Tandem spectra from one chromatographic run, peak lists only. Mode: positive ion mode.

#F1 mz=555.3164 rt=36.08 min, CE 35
m/e;Int.
177.0894;4
234.1624;26
291.3034;2
305.2252;100
322.2771;1
481.5247;2
509.1923;2
537.4530;65
538.6135;1

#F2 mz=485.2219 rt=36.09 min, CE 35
m/e;Int.
144.9845;10
146.9639;34
162.9397;19
241.2731;7
305.1727;31
309.1139;22
320.3672;41
321.1110;94
322.6603;10
338.9305;100
353.2488;6
379.2319;4
466.4164;8
467.1880;22

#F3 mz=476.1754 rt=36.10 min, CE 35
m/e;Int.
146.9570;44
165.0627;57
189.0839;25
207.0412;27
243.0576;12
258.7722;10
261.0461;14
279.0947;100
296.9967;17
309.0791;30
312.1776;15
326.7746;42
344.1560;19
458.3130;16

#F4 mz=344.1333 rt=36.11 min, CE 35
m/e;Int.
119.0062;2
123.0521;1
146.9666;68
164.9959;100
180.0995;12
181.9981;9
308.2954;1
308.9477;15
326.2736;2
327.1044;2

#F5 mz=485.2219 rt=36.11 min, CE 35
m/e;Int.
146.9741;14
152.0088;13
170.0938;22
305.1885;9
321.0329;29
322.0955;14
324.1693;21
338.8601;27
339.9203;12
357.1937;10
432.4501;13
450.2563;14
467.5037;11
468.3347;100

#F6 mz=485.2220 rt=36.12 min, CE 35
m/e;Int.
147.0033;42
162.8654;31
302.8520;11
305.0049;40
308.2501;11
308.9573;40
320.2954;12
321.0161;100
322.9560;16
338.3882;19
339.0237;82
448.7309;6
466.3118;12
467.1986;18

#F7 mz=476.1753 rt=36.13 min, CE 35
m/e;Int.
147.0298;45
164.9891;69
189.1049;26
207.0565;25
243.1813;12
261.0977;15
279.1585;100
295.0673;9
296.8950;11
309.0271;32
312.2372;10
326.8121;46
344.1270;22
458.3622;20

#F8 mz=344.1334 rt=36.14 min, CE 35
m/e;Int.
119.0321;1
146.9842;69
164.9716;100
180.1337;12
182.0059;9
308.2883;3
309.0853;17
326.2381;3

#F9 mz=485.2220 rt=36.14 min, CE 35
m/e;Int.
146.9953;10
151.8861;13
170.0366;9
306.0082;12
320.8448;20
322.0536;26
324.1949;24
339.0238;23
340.0026;17
357.0466;7
425.9201;7
450.3385;14
467.6966;36
468.3842;100

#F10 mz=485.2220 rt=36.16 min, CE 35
m/e;Int.
144.9871;13
147.0881;45
163.0301;21
302.8839;5
305.1835;25
308.8464;33
320.1718;8
320.8862;100
322.1342;14
322.9622;13
338.3225;7
339.0219;86
466.3196;13
467.1814;31

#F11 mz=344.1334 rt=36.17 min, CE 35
m/e;Int.
118.9575;1
146.9511;76
165.0623;100
180.0756;11
182.0013;9
308.1935;2
309.0685;18
326.2909;3

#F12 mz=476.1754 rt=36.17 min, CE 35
m/e;Int.
146.9823;38
164.9908;51
189.0471;22
207.1239;25
243.0727;12
261.0314;16
279.0658;100
297.1306;10
309.0807;38
312.2177;13
326.2501;14
326.9304;34
344.1497;15
458.3051;10

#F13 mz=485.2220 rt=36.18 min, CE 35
m/e;Int.
146.8290;12
152.1129;14
169.9767;11
306.0571;8
320.8558;39
321.8723;18
324.2977;25
339.0580;19
340.0322;17
357.3138;9
432.4435;10
450.1324;8
467.0841;15
468.3033;100

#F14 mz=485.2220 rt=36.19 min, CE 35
m/e;Int.
144.9698;7
146.9565;36
162.9461;21
285.0025;8
305.0916;23
308.3726;17
309.0716;20
320.7993;100
322.2147;12
323.2048;13
338.1721;9
338.9014;90
466.2781;12
467.2034;31

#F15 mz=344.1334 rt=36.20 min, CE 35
m/e;Int.
119.0543;2
146.9738;70
164.9958;100
179.9989;12
181.9009;9
308.1996;3
309.1225;16
326.3337;2

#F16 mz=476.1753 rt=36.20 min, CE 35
m/e;Int.
147.0295;44
165.0298;51
189.0965;34
207.1018;22
243.0596;11
258.7658;10
261.1432;17
279.1576;100
297.0247;23
309.0347;31
325.9861;10
326.7706;33
344.2787;14
458.3319;9

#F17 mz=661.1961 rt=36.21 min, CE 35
m/e;Int.
237.0980;100
247.7765;8
279.1518;12
322.2968;15
431.3335;9
449.3678;12
467.0573;9
484.9913;17
498.1975;9
527.4301;7
625.4642;11
642.4898;18
643.3508;21
648.3211;10

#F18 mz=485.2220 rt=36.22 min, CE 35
m/e;Int.
144.9670;12
147.0460;38
159.0978;4
162.9793;20
215.1008;5
302.7833;5
305.0042;23
309.0474;20
320.8843;100
322.9188;9
338.2933;11
339.0110;65
466.3879;20
467.3063;29

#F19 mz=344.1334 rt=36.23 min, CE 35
m/e;Int.
119.0354;1
146.9791;72
164.9955;100
180.1130;11
182.0141;8
308.3720;4
309.1032;16

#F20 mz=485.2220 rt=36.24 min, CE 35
m/e;Int.
147.0284;25
148.1167;20
162.9445;14
305.1442;12
306.1760;14
308.1644;13
309.9545;16
324.0427;45
335.2202;12
339.1016;55
340.0008;22
450.0957;41
468.4836;100
476.9815;21

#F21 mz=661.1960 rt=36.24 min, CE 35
m/e;Int.
237.0151;100
279.1777;16
305.7075;8
322.2896;10
387.2587;8
449.2947;9
467.1163;7
485.1735;7
497.3029;8
498.1207;9
532.2897;11
545.2285;8
642.5090;36
643.5963;33

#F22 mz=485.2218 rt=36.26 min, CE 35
m/e;Int.
144.9019;10
146.8991;43
162.9979;22
176.9292;5
305.1035;32
308.1027;7
308.9442;39
320.3313;17
321.0244;100
338.8361;98
411.1700;6
449.3074;8
466.3792;19
467.2651;20

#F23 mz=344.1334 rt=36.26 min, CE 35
m/e;Int.
118.9276;2
146.9852;65
164.9760;100
180.0494;11
181.9851;8
308.1681;2
308.9702;15
326.2291;1

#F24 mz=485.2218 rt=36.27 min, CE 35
m/e;Int.
147.1303;21
305.1739;16
306.2265;25
308.7946;22
309.8593;20
320.3729;16
321.0636;36
322.1277;25
324.2285;20
339.1518;46
340.0656;20
450.3246;13
467.2282;30
468.3357;100

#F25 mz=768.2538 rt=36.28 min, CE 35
m/e;Int.
231.0905;32
248.9172;6
269.2690;11
357.0067;20
375.1483;27
390.9636;10
393.0042;85
411.0005;100
426.8803;9
517.3231;6
535.1636;8
553.2106;8
570.8196;16
751.5518;5

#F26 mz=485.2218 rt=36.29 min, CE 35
m/e;Int.
144.9754;6
147.0374;37
162.9049;15
284.8007;6
302.9983;9
305.1612;30
308.8754;33
319.8385;7
320.9096;100
322.9155;8
338.2856;18
339.0658;74
466.3657;12
467.1755;19

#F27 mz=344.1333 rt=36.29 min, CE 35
m/e;Int.
147.0781;68
165.0017;100
180.0543;12
181.8906;9
308.1908;2
309.0247;15
326.2367;1

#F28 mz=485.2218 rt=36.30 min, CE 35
m/e;Int.
146.9997;32
147.9286;24
305.1944;18
308.6983;35
320.9731;66
321.9529;52
323.2317;22
324.1110;26
338.8086;50
340.0273;100
450.3814;22
467.4543;69
468.3933;87
477.8453;19

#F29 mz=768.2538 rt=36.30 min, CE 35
m/e;Int.
231.0221;32
248.9059;10
357.0525;17
374.8251;36
391.1298;13
393.2061;51
408.9464;18
410.2166;24
410.8329;100
535.1549;10
553.0801;10
570.3539;9
571.1518;17
750.3745;15

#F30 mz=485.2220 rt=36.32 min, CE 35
m/e;Int.
144.9195;11
147.0116;42
162.8894;18
303.0487;7
305.2730;23
309.0054;24
320.2953;25
320.9897;100
323.0629;6
335.2280;6
338.8768;82
449.2443;8
466.2923;14
467.1206;31

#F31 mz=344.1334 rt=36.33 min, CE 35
m/e;Int.
119.0175;1
146.9650;66
164.9957;100
180.0367;10
181.9850;7
309.1442;12
326.3066;3

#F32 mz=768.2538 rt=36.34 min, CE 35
m/e;Int.
231.0622;33
339.0443;9
357.0324;7
375.0394;23
391.0864;10
392.9209;100
409.1760;8
410.2981;11
410.9615;90
535.3252;7
552.9980;9
570.9427;13
638.6411;6
732.4977;8

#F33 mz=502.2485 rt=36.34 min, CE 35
m/e;Int.
448.3189;2
466.2143;35
484.2325;100
485.3289;3

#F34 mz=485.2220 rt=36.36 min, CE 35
m/e;Int.
144.9904;6
146.9099;33
162.8661;16
259.2084;4
302.9037;10
305.1911;21
308.6935;31
320.9093;100
322.3651;5
323.1636;4
339.1231;56
420.4161;3
466.5319;10
467.3909;14

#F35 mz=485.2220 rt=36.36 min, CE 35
m/e;Int.
147.0540;32
306.0763;17
308.3486;21
320.3907;17
321.0250;56
321.9652;33
324.0197;25
335.3107;27
338.9928;100
340.0413;50
449.3164;16
450.2566;25
467.4972;44
468.3644;72

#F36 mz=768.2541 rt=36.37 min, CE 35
m/e;Int.
248.8388;15
322.9421;12
339.1093;8
357.0276;10
374.9885;46
391.1956;22
392.3218;14
393.0018;97
409.0311;11
409.9849;12
410.9684;100
553.0681;8
571.0314;17
621.5974;8

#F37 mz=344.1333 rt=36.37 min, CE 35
m/e;Int.
119.0206;2
146.9600;65
165.0683;100
180.0698;12
181.9616;8
308.2799;2
308.9382;16
325.2315;2
326.3436;3

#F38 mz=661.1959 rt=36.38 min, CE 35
m/e;Int.
229.0823;7
237.1075;100
377.1405;7
424.9182;6
449.0465;11
471.4512;8
496.2942;13
513.0765;8
528.5228;6
585.4492;7
606.9473;9
624.9731;8
642.6371;18
643.4543;26

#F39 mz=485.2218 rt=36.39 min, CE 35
m/e;Int.
146.9509;50
163.0252;21
305.0959;37
308.1755;9
308.8741;35
320.2850;27
321.0497;94
323.2733;13
334.7299;9
335.3721;12
339.0577;100
466.5392;23
467.3531;52
475.7368;10

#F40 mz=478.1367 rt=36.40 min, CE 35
m/e;Int.
148.9841;4
166.0510;17
184.1179;4
212.0591;100
230.0208;36
236.1821;4
374.2615;6
389.1199;4
392.2477;26
398.1804;6
416.2125;7
434.3171;27
442.2668;6
460.2909;16

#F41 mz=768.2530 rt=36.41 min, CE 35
m/e;Int.
230.9241;23
249.0750;15
304.8828;6
339.2026;8
356.8793;6
373.0241;13
375.0960;12
390.8571;9
392.9265;60
410.7871;100
552.6765;6
570.6800;11
746.0692;11
749.4548;11

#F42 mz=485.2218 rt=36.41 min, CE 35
m/e;Int.
305.1978;22
306.1371;18
308.2314;29
320.7200;26
321.8339;54
323.8740;22
333.2275;20
335.1784;39
339.0095;46
339.9716;43
450.1982;31
467.2127;41
468.3383;100
469.4289;20

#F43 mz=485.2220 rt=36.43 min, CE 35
m/e;Int.
147.0794;44
162.9515;17
302.8635;19
305.2597;16
308.8688;57
320.8387;93
322.9940;13
335.2654;19
339.0021;100
411.1288;12
449.0968;15
466.2813;44
467.2528;36
475.7881;10

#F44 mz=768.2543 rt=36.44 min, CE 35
m/e;Int.
230.9982;30
248.8894;17
253.1590;14
357.0962;22
373.2687;6
375.0337;39
391.0845;18
392.8264;100
408.7359;10
410.4412;24
411.0527;85
571.1845;13
683.2932;6
722.4173;6

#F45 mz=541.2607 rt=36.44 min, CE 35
m/e;Int.
248.1753;2
438.3550;47
456.2640;100
523.2399;3

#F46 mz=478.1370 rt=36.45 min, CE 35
m/e;Int.
149.0591;3
166.0565;12
184.1285;5
212.0721;100
230.0045;34
236.1411;4
254.1319;4
374.2017;5
389.2884;4
392.2639;23
416.2178;7
434.3004;26
442.1231;6
460.2097;17

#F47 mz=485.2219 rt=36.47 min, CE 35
m/e;Int.
146.9226;26
304.9056;48
309.0270;34
320.9369;82
322.6954;18
333.1161;40
335.3424;70
339.0705;84
404.3955;24
449.3925;35
466.1566;74
467.3298;100
468.1762;23
475.5717;26

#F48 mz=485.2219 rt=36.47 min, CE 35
m/e;Int.
325.3432;100
335.0334;8
340.3268;8
358.1730;13
406.2722;7
412.1096;7
420.1873;7
441.1607;20
443.2673;8
451.2740;15
466.9057;10
468.8011;27
469.4860;24
477.6934;15

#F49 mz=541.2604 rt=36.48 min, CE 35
m/e;Int.
248.2195;2
438.2998;47
456.2441;100
523.3013;3

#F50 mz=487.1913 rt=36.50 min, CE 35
m/e;Int.
271.0956;6
310.3627;8
325.1558;100
335.2152;7
336.1978;7
340.0557;5
358.1042;11
441.0758;14
443.5436;7
451.0312;4
463.2116;4
468.3216;14
469.3076;22
478.2829;8

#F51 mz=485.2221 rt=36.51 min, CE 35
m/e;Int.
275.2453;20
305.2281;12
316.1965;13
321.0050;21
323.1104;17
333.2183;27
335.2284;100
338.9007;29
440.3935;13
441.4749;19
449.3146;14
466.1444;15
467.3919;79
468.5102;14

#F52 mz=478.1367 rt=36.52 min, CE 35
m/e;Int.
166.0271;11
212.0525;100
229.9946;34
236.0378;5
254.1982;4
303.0892;3
374.1616;4
389.2974;6
392.2690;24
398.3368;5
416.2647;7
434.2020;22
442.3023;6
460.3001;21

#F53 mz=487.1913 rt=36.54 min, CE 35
m/e;Int.
307.3108;10
325.1752;100
335.2499;7
336.2101;5
358.1379;9
399.0873;6
412.9790;5
423.0471;5
441.0439;12
442.2653;6
451.0888;10
468.2852;20
469.3497;34
477.8633;5

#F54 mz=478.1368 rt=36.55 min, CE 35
m/e;Int.
149.0393;4
166.1125;11
184.0829;4
212.0406;100
230.1198;34
236.1765;4
254.1270;3
389.1887;4
392.2256;21
398.2180;7
416.1930;9
434.3354;24
442.1653;7
460.2947;14

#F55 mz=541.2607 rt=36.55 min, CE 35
m/e;Int.
248.2726;3
438.3383;45
456.2139;100
523.3201;3

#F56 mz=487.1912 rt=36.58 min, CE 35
m/e;Int.
307.3722;10
325.2274;100
335.2016;15
336.0424;5
357.3423;4
358.1423;8
394.3476;6
441.0832;22
443.1328;6
468.2734;12
468.9288;23
469.5629;29
478.2735;7
478.9889;8

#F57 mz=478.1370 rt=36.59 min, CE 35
m/e;Int.
149.1329;3
165.9940;13
184.0107;4
212.1154;100
230.0901;29
236.0669;4
389.3297;3
392.2975;21
398.1894;4
416.2791;5
434.3029;25
442.1379;7
459.4555;8
460.3417;16

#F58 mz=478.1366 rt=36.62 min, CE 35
m/e;Int.
166.0614;14
183.9744;5
212.0229;100
230.0700;38
236.0968;4
374.2215;6
389.1758;5
392.2055;23
398.2499;5
416.2609;6
434.3607;28
442.2132;8
459.4183;9
460.3303;21

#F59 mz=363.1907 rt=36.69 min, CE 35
m/e;Int.
177.1196;2
187.1582;4
213.1364;2
234.1302;97
303.1982;100

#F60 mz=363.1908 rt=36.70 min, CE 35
m/e;Int.
177.0831;2
187.1468;5
213.1395;1
234.1207;95
303.2281;100

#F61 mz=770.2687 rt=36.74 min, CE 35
m/e;Int.
230.9139;22
248.7884;14
270.9287;6
289.2317;8
356.9865;8
375.0699;44
392.3380;11
393.1008;63
410.3387;27
411.0331;100
428.9476;35
590.4417;18
591.0960;15
641.4102;6

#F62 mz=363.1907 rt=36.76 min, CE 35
m/e;Int.
177.0518;2
187.1111;5
213.2170;2
234.2195;97
303.2043;100

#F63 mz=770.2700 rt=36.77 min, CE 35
m/e;Int.
231.0284;30
248.9066;10
253.1201;4
289.1167;6
357.0534;7
374.4572;8
375.1406;35
392.3682;12
393.0189;83
410.2766;19
411.0211;100
428.4230;8
429.0909;19
590.6913;30

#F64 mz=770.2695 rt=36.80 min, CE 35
m/e;Int.
230.8936;19
248.9888;8
252.9956;5
265.1224;4
271.0463;4
289.1809;5
357.1638;10
375.1062;34
392.3679;9
393.0737;61
410.1392;14
410.9946;100
428.9433;20
590.8532;25

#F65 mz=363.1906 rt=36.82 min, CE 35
m/e;Int.
177.1375;2
187.1871;5
213.1712;1
234.1356;95
303.2250;100

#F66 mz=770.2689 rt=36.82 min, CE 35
m/e;Int.
223.2120;3
230.9129;17
248.9867;7
271.1318;5
289.1962;3
307.2458;3
357.0422;11
374.9832;34
392.9415;61
410.8016;100
428.8876;27
572.6150;5
590.2787;6
590.9718;19

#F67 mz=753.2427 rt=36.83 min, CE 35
m/e;Int.
375.0648;26
395.4495;35
411.2794;31
413.8964;28
582.5974;56
599.5409;48
624.3846;26
632.4462;28
646.6562;26
687.1661;34
712.9031;49
717.9205;42
734.5456;100
735.2581;42

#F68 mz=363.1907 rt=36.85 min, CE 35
m/e;Int.
187.1928;4
213.1932;2
234.1250;96
303.2081;100

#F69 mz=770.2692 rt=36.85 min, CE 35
m/e;Int.
223.0995;5
231.0077;23
249.0019;9
253.0013;8
289.2645;6
342.8411;6
349.2218;4
357.1754;9
375.2868;30
393.0905;67
410.2372;18
411.0155;100
428.8993;20
590.8669;24

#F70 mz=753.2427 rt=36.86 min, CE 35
m/e;Int.
298.2839;34
447.1825;32
500.4354;28
543.0330;63
582.6459;88
583.5473;25
591.1578;25
609.2867;34
705.8091;37
707.3724;42
710.3547;41
721.6641;28
735.3885;100
739.4572;56

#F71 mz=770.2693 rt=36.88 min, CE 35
m/e;Int.
230.9466;25
248.9586;7
265.2598;5
289.2448;6
342.7578;5
357.2371;12
375.2303;29
392.2097;5
393.0800;59
410.3743;22
411.0685;100
429.0396;9
590.3998;18
591.0905;14

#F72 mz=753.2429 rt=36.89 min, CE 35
m/e;Int.
488.3731;24
523.6437;25
582.4025;62
591.2433;39
620.4940;23
621.6216;32
629.1412;28
643.5743;24
673.3416;60
684.1730;29
691.5046;22
709.3726;26
729.1096;23
735.2883;100

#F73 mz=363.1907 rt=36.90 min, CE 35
m/e;Int.
177.1156;1
187.1619;4
213.1616;1
234.1293;93
303.1962;100
353.2722;2

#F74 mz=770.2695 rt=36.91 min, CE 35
m/e;Int.
231.0051;17
248.8774;8
253.2151;3
271.1980;4
289.1448;6
307.2636;5
357.0538;9
375.0298;34
392.9274;57
410.8215;100
428.9936;14
590.3587;9
591.0247;18
751.2497;4

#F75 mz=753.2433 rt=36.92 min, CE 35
m/e;Int.
411.0460;22
566.5443;18
591.3395;40
599.4960;42
614.6230;24
619.5226;23
648.7724;21
655.3417;18
673.5062;32
681.3333;58
691.4418;45
708.3133;41
709.2832;29
735.4908;100

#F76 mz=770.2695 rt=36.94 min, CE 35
m/e;Int.
231.0346;23
248.8965;7
253.0722;3
271.0163;4
307.2320;6
342.6600;4
357.1354;11
374.4460;7
375.1305;29
392.9085;62
410.9816;100
428.9349;17
572.3701;5
590.8004;23

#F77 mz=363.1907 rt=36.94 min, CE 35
m/e;Int.
177.0797;2
187.1287;5
213.1383;2
234.1483;100
235.1702;16
303.2281;99
304.2495;20

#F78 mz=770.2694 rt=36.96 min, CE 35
m/e;Int.
230.9099;25
248.9637;13
307.2415;4
357.0951;15
375.0406;39
392.4693;13
393.1121;56
410.1259;10
410.9184;100
429.1786;12
572.2823;3
590.4060;10
591.0663;13
752.2787;5

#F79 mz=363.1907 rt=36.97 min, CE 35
m/e;Int.
177.1072;1
187.1673;5
213.1663;2
234.1192;97
235.1360;16
303.2099;100
304.2209;19

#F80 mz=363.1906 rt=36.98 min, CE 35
m/e;Int.
177.1092;1
187.1968;4
213.2238;2
234.1490;92
303.2222;100

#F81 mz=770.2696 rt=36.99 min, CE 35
m/e;Int.
223.1359;5
230.9902;20
249.0886;7
253.1083;4
271.0842;6
289.0940;6
357.3087;10
375.0252;40
392.8942;77
410.2855;21
411.0181;100
429.0887;19
590.7021;15
607.2927;5

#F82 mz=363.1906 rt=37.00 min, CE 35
m/e;Int.
177.0540;2
187.1226;5
213.2030;2
234.1354;100
235.1312;16
303.2105;97
304.2289;19

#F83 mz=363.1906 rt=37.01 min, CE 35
m/e;Int.
177.1099;2
187.1037;5
213.1411;2
234.1336;100
303.2014;99

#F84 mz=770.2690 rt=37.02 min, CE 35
m/e;Int.
231.0153;25
249.0928;9
289.1953;5
356.8037;5
357.4314;9
375.2805;19
392.9711;84
410.3344;29
411.1343;100
429.1421;17
590.3875;10
591.0920;19
607.3163;5
751.4756;6

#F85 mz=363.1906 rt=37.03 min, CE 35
m/e;Int.
177.0987;1
187.1137;6
213.0905;1
234.1250;100
235.1980;17
303.2048;98
304.2373;24

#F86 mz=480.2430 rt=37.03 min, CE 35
m/e;Int.
259.0429;11
271.1760;28
295.2061;26
317.1534;17
318.2611;46
346.9357;14
404.6663;17
413.9322;81
414.9753;9
422.0254;67
443.3585;8
444.2955;11
462.3385;100
471.4919;17

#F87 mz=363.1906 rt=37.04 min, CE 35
m/e;Int.
177.0813;1
187.1447;5
213.2123;2
234.1395;100
303.2117;99

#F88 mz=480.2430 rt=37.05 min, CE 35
m/e;Int.
271.0577;16
272.0063;9
295.0846;37
317.1813;21
318.1559;62
329.2968;9
413.8707;57
422.2037;35
434.2848;9
436.2643;13
444.3575;18
461.3773;23
462.4081;100
470.8215;27

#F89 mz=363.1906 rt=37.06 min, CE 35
m/e;Int.
177.0963;2
187.2026;5
213.1824;2
234.1060;100
235.1339;15
303.2055;98
304.2433;21

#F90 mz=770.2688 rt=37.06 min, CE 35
m/e;Int.
231.0222;18
289.1307;7
307.1279;5
357.0320;15
374.3936;8
375.0670;37
393.1976;49
410.8550;100
428.9576;21
590.2496;5
590.9913;16
676.5960;6
752.5750;10
756.2899;6

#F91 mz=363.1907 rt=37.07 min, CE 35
m/e;Int.
177.0055;2
187.0811;5
213.1705;2
234.1295;100
303.1915;99

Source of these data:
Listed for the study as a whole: Petroselinum crispum, blank sample
Instrument: LTQ-FT (Thermo Fisher Scientific)
This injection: tissue: root; cultivar: Paramount; treatment: cultivation shelf grown
Project: LC-MS analysis of parsley
Repository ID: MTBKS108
